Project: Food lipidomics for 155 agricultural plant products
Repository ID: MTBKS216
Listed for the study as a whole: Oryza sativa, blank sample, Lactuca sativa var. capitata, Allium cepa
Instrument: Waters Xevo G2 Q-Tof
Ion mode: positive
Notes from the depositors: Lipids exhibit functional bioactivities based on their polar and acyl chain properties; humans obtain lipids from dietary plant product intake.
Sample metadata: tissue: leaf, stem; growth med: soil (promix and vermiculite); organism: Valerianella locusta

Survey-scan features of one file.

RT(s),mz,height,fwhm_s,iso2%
3,155.9715,2.9e2,1,-
4,171.1528,3.0e2,2,-
4,391.2927,6.8e2,2,-
6,197.0055,3.6e2,2,-
6,241.2018,2.8e2,3,-
7,155.9724,3.1e2,3,-
7,149.9373,5.0e2,3,-
10,146.9803,6.5e2,4,-
10,171.1505,3.9e2,3,-
10,111.0908,2.7e2,3,-
10,188.9586,8.2e2,5,-
11,146.9832,5.6e2,3,-
11,182.9803,3.2e2,2,-
11,190.9579,7.3e2,3,-
11,155.9735,3.8e2,2,-
12,146.9799,5.1e2,2,-
12,182.9860,4.9e2,1,-
12,197.0033,3.7e2,2,-
12,171.1550,2.7e2,2,-
13,190.9556,8.1e2,2,-
14,118.0872,1.1e3,4,-
14,336.1429,1.1e3,8,-
15,184.0838,1.5e3,6,-
15,170.0689,1.2e3,3,-
15,611.1905,1.0e3,5,-
15,145.0503,7.8e2,8,-
15,357.1277,7.2e2,10,-
17,409.1551,1.4e3,8,-
17,147.0457,1.4e3,10,-
17,149.0597,1.3e3,9,-
17,309.0931,1.1e3,9,-
17,212.0921,8.0e2,9,-
17,127.0409,7.6e2,9,-
17,151.0781,7.4e2,10,-
17,180.1038,5.7e2,10,-
17,366.2130,5.3e2,9,-
19,295.1024,1.6e3,10,-
19,169.1218,1.5e3,8,-
19,670.2942,1.2e3,8,-
19,145.0626,1.1e3,9,-
19,137.0960,7.4e2,7,-
19,267.1548,7.1e2,10,-
19,185.1193,6.6e2,10,-
19,325.1303,6.1e2,10,-
19,151.1126,5.8e2,10,-
19,329.1482,5.1e2,11,-
19,155.1078,3.5e2,12,-
19,191.1450,3.2e2,11,-
21,479.2643,1.3e3,7,-
21,462.2366,6.7e2,5,-
23,722.3213,1.5e3,9,-
23,226.1473,7.7e2,6,-
23,197.1138,4.2e2,8,-
23,279.1583,8.9e2,6,-
23,219.1753,6.2e2,6,-
23,563.2851,4.1e2,7,-
23,564.3055,3.3e2,4,-
24,225.1355,8.1e2,4,-
24,226.1814,6.0e2,5,-
24,519.1891,4.2e2,2,-
25,195.1376,1.1e3,8,-
25,566.3195,8.9e2,3,-
25,576.3236,6.7e2,4,-
25,211.1338,4.5e2,3,-
25,293.2018,4.0e2,4,-
25,769.3637,3.3e2,4,-
25,562.2909,8.2e2,3,-
25,197.1545,6.1e2,1,-
25,177.0558,4.1e2,1,-
25,567.2400,3.2e2,3,-
25,722.3959,2.7e2,3,-
25,171.1509,9.7e2,3,-
25,499.1111,7.7e2,3,-
25,187.1237,6.0e2,2,-
25,237.1481,5.0e2,2,-
25,188.9584,4.1e2,4,-
25,149.1296,3.7e2,2,-
26,631.2318,5.0e2,3,-
26,170.1322,4.9e2,2,-
26,329.1332,4.6e2,2,-
26,814.2619,3.1e2,2,-
26,159.1167,2.9e2,2,-
26,161.1324,7.5e2,6,-
26,266.1469,4.2e2,1,-
26,118.0901,3.4e2,5,-
26,217.1615,2.7e2,2,-
26,550.3178,5.3e2,1,-
26,163.1121,3.8e2,6,-
26,149.1349,3.8e2,2,-
26,315.1456,3.7e2,3,-
26,555.2733,3.6e2,3,-
26,155.1053,3.5e2,3,-
26,247.1704,3.4e2,2,-
26,517.1418,2.9e2,2,-
26,144.9816,4.7e2,1,-
26,200.1344,4.4e2,2,-
27,219.1716,7.4e2,2,-
27,190.9593,5.3e2,3,-
27,275.1975,3.8e2,6,-
27,738.3156,2.6e2,2,-
27,155.9772,5.1e2,4,-
27,199.1805,1.3e3,6,-
27,171.1456,4.3e2,2,-
27,293.2169,3.0e2,1,-
28,355.1074,7.9e2,2,-
28,283.1787,5.9e2,1,-
28,327.1197,5.4e2,3,-
28,283.1531,3.1e2,4,-
28,314.1466,1.5e3,9,-
28,267.1873,8.1e2,6,-
28,499.1257,7.7e2,2,-
28,200.1412,7.5e2,1,-
28,169.1204,3.9e2,2,-
28,235.1731,3.7e2,2,-
28,219.1805,2.8e2,2,-
28,147.9325,7.0e2,2,-
28,207.1388,5.1e2,7,-
28,722.3092,3.9e2,3,-
28,182.1284,3.4e2,3,-
28,532.3095,3.3e2,2,-
28,188.9556,3.2e2,2,-
28,200.1337,3.1e2,3,-
29,557.2613,3.4e2,2,-
29,532.3217,2.6e2,2,-
29,329.1350,8.8e2,2,-
29,181.0872,8.1e2,4,-
29,256.1612,2.7e2,2,-
29,398.2162,5.1e2,4,-
29,197.1551,4.9e2,2,-
29,182.1243,4.7e2,3,-
29,499.1175,4.2e2,2,-
29,177.0609,4.1e2,3,-
29,146.9804,3.3e2,3,-
29,233.1606,2.8e2,2,-
30,269.2018,1.6e3,5,-
30,255.1584,1.1e3,5,-
30,517.2495,5.7e2,3,-
30,325.0911,5.2e2,1,-
30,355.1123,4.8e2,1,-
30,270.2116,4.5e2,2,-
30,257.1890,3.9e2,1,-
30,182.9901,3.2e2,5,-
30,169.1260,2.8e2,2,-
30,179.1456,9.4e2,3,-
30,149.0249,6.2e2,3,-
30,188.9598,4.9e2,4,-
30,190.9581,4.9e2,4,-
30,495.2964,4.6e2,4,-
30,817.3033,2.7e2,3,-
31,532.2960,5.3e2,2,-
31,161.1346,5.1e2,2,-
31,327.1260,4.8e2,2,-
31,192.1361,4.2e2,1,-
31,253.1806,2.9e2,3,-
31,314.1517,1.0e3,3,-
31,155.9743,4.8e2,1,-
31,197.1517,3.7e2,1,-
31,339.1433,1.5e3,9,-
31,270.2063,4.5e2,2,-
31,329.1318,4.3e2,2,-
31,171.1490,3.2e2,4,-
31,177.0550,2.9e2,1,-
32,254.1046,3.3e2,4,-
32,163.1137,3.0e2,2,-
33,155.9776,4.1e2,1,-
33,279.1635,3.3e2,3,-
33,177.0581,3.1e2,2,-
33,204.1388,3.0e2,2,-
33,267.1841,1.6e3,5,-
33,327.1084,3.5e2,3,-
33,516.2499,1.2e3,2,-
34,279.1539,6.7e2,3,-
34,247.1684,5.0e2,4,-
34,495.2973,3.3e2,3,-
34,398.2223,2.9e2,2,-
34,275.1999,4.4e2,2,-
34,293.2166,3.2e2,3,-
34,197.0037,4.8e2,2,-
34,517.2534,3.8e2,2,-
34,169.1279,2.6e2,1,-
34,516.2425,1.5e3,1,-
34,249.2062,1.2e3,2,-
34,499.1236,7.3e2,4,-
34,188.9641,6.5e2,2,-
34,355.1070,6.0e2,3,-
35,255.1643,6.4e2,2,-
35,266.1846,7.6e2,4,-
35,221.1532,2.6e2,3,-
35,147.9315,8.3e2,6,-
35,188.9599,7.9e2,2,-
36,170.1213,4.8e2,2,-
36,557.2774,3.5e2,1,-
36,184.1025,3.5e2,3,-
36,355.1019,6.4e2,1,-
36,182.9853,6.2e2,1,-
36,275.1998,5.1e2,1,-
36,301.1023,4.2e2,1,-
36,293.2114,3.5e2,4,-
37,144.9832,9.5e2,6,-
37,355.0920,3.3e2,3,-
37,149.0243,2.8e2,5,-
38,146.9837,4.6e2,2,-
38,155.9757,5.1e2,3,-
38,301.1120,3.0e2,2,-
39,149.9315,6.4e2,4,-
39,270.2063,1.1e3,5,-
39,214.1495,3.1e2,3,-
40,196.9987,6.5e2,1,-
40,118.0865,6.3e2,2,-
40,235.1724,2.7e2,4,-
40,274.2749,7.0e2,6,-
40,185.1079,4.6e2,3,-
40,184.0966,4.3e2,2,-
40,499.1224,3.3e2,2,-
40,816.2887,2.8e2,3,-
40,144.9860,8.1e2,2,-
40,230.2448,4.7e2,5,-
41,315.1229,1.4e3,2,-
41,391.2865,3.2e2,1,-
41,249.2111,2.9e2,2,-
41,315.1269,1.4e3,1,-
42,149.0234,3.1e2,3,-
42,316.1320,3.0e2,1,-
42,499.1190,3.9e2,2,-
43,343.2139,5.1e2,2,-
43,214.1491,3.0e2,2,-
43,288.2900,9.9e2,4,-
43,118.0888,6.7e2,2,-
43,294.2172,4.8e2,2,-
43,241.2008,2.8e2,2,-
43,218.1568,5.9e2,2,-
43,295.1912,3.0e2,1,-
44,276.1951,3.8e2,1,-
44,182.9876,2.7e2,4,-
44,188.9591,6.1e2,19,-
44,265.1854,5.9e2,2,-
44,328.1603,4.3e2,4,-
44,170.1269,4.0e2,3,-
44,289.1783,3.0e2,2,-
44,275.2019,1.3e3,5,-
44,118.0836,3.2e2,2,-
44,228.0688,3.2e2,2,-
44,345.1332,1.5e3,5,-
44,149.9266,6.3e2,2,-
44,355.1036,5.1e2,4,-
45,311.2259,5.7e2,2,-
45,333.2041,4.5e2,3,-
45,294.2134,5.6e2,3,-
45,343.2301,4.9e2,3,-
45,185.1081,3.7e2,4,-
45,276.2001,2.7e2,3,-
46,315.1258,1.3e3,3,-
46,197.0023,8.2e2,3,-
46,288.2886,5.5e2,1,-
46,514.2724,4.0e2,3,-
46,244.2678,3.8e2,1,-
46,230.2495,3.2e2,2,-
47,190.9580,7.3e2,14,-
47,177.0595,3.3e2,2,-
47,218.1549,5.3e2,2,-
47,182.9884,3.4e2,2,-
47,299.0922,3.1e2,2,-
47,313.1036,5.0e2,2,-
47,333.2074,3.4e2,2,-
48,291.1928,3.0e2,2,-
48,295.1976,2.6e2,1,-
48,270.2029,1.3e3,5,-
48,171.1497,5.4e2,4,-
48,311.2288,3.6e2,2,-
48,499.1298,2.7e2,4,-
48,288.2944,1.2e3,4,-
48,227.0653,9.0e2,5,-
48,218.1578,3.2e2,2,-
48,184.0976,2.7e2,3,-
49,177.0553,8.9e2,9,-
49,163.0386,6.0e2,8,-
49,144.9802,5.9e2,5,-
49,197.0034,4.7e2,3,-
49,499.1324,3.7e2,4,-
49,149.0633,3.1e2,9,-
50,155.9761,4.4e2,5,-
50,313.1072,6.2e2,5,-
50,249.1862,5.3e2,3,-
50,117.0558,4.6e2,3,-
50,185.1054,3.9e2,3,-
50,289.2978,3.7e2,2,-
50,615.4026,2.9e2,4,-
50,129.1030,2.8e2,7,-
51,355.1029,5.2e2,5,-
52,355.1301,2.9e2,2,-
53,146.9822,4.5e2,12,-
53,149.0204,3.7e2,4,-
53,159.0453,3.0e2,7,-
53,228.1669,8.9e2,6,-
53,135.1180,3.4e2,6,-
55,291.1990,3.9e2,7,-
55,182.1285,3.7e2,7,-
55,190.9619,5.6e2,6,-
55,209.1938,2.8e2,3,-
56,276.1984,3.9e2,4,-
56,207.1625,2.8e2,3,-
56,295.2171,5.4e2,9,-
56,146.9790,3.5e2,7,-
57,355.0970,4.6e2,6,-
58,188.9628,6.4e2,7,-
58,171.1522,4.0e2,7,-
58,277.2195,3.2e2,3,-
58,139.0488,2.8e2,4,-
59,144.9834,8.0e2,3,-
59,118.0869,5.0e2,6,-
59,241.2072,3.1e2,4,-
59,146.9853,3.0e2,2,-
60,277.1756,5.4e2,3,-
60,235.1639,3.7e2,4,-
60,203.1095,3.3e2,6,-
60,103.9563,2.9e2,2,-
61,235.1686,4.0e2,3,-
61,147.9305,7.2e2,2,-
61,339.1465,6.1e2,2,-
61,564.2463,3.7e2,2,-
61,221.1205,8.4e2,2,-
61,146.9826,5.6e2,2,-
61,118.0830,4.7e2,2,-
62,435.2866,4.0e2,2,-
62,147.9343,1.1e3,1,-
62,599.3993,4.5e2,2,-
62,227.1611,2.9e2,2,-
63,504.3163,2.7e2,2,-
63,190.9593,5.0e2,4,-
63,563.2528,3.3e2,4,-
63,309.2078,2.8e2,3,-
63,203.1038,5.6e2,4,-
63,327.2296,4.7e2,2,-
63,277.1818,6.9e2,3,-
63,196.9969,6.2e2,2,-
63,379.1694,3.9e2,3,-
63,181.1246,3.5e2,2,-
63,532.2922,3.4e2,1,-
63,139.0498,2.6e2,3,-
64,379.1751,7.0e2,3,-
64,171.1488,5.6e2,1,-
64,313.1140,7.0e2,1,-
64,563.2395,4.7e2,3,-
64,339.1425,9.6e2,3,-
64,294.2168,3.9e2,2,-
64,559.2975,9.0e2,2,-
64,170.1311,6.7e2,3,-
64,327.2367,5.8e2,2,-
64,159.0431,3.8e2,4,-
64,171.1010,3.4e2,1,-
64,560.2827,2.7e2,3,-
65,163.0407,3.7e2,3,-
65,182.9851,3.3e2,5,-
65,313.1054,1.0e3,3,-
65,310.2147,2.7e2,2,-
66,197.0044,2.7e2,4,-
66,177.0540,9.0e2,7,-
66,149.9312,7.7e2,6,-
66,293.2038,6.2e2,1,-
66,159.0455,3.6e2,3,-
66,249.1153,4.8e2,3,-
67,293.2149,5.7e2,3,-
67,599.4080,1.2e3,6,-
67,155.9747,3.5e2,1,-
67,171.1524,3.0e2,2,-
67,170.1241,3.9e2,3,-
67,541.2683,3.7e2,2,-
67,559.2985,4.9e2,2,-
67,498.2685,3.0e2,6,-
68,277.1065,1.1e3,2,-
68,188.9569,7.0e2,7,-
68,503.2264,5.1e2,2,-
68,238.1478,3.2e2,1,-
68,379.1726,6.4e2,3,-
68,315.1945,3.3e2,2,-
68,600.4133,8.3e2,3,-
68,503.2024,4.2e2,2,-
68,295.2274,3.3e2,6,-
69,327.2300,3.1e2,2,-
69,197.0008,3.1e2,2,-
69,235.1660,3.6e2,1,-
69,258.1118,3.1e2,2,-
70,197.0038,4.4e2,2,-
70,299.2180,6.0e2,2,-
70,257.1898,2.8e2,2,-
70,241.2010,3.8e2,2,-
71,293.2111,1.5e3,7,-
71,144.9830,9.6e2,9,-
71,183.1080,4.7e2,1,-
71,600.4088,5.0e2,2,-
71,199.1699,3.5e2,2,-
71,235.1692,3.3e2,2,-
71,299.2255,8.4e2,3,-
71,170.1303,5.3e2,12,-
71,373.2522,4.1e2,3,-
71,225.1884,5.5e2,1,-
71,135.1128,3.0e2,2,-
72,355.0983,4.8e2,3,-
72,391.2651,4.7e2,3,-
72,294.2170,3.9e2,3,-
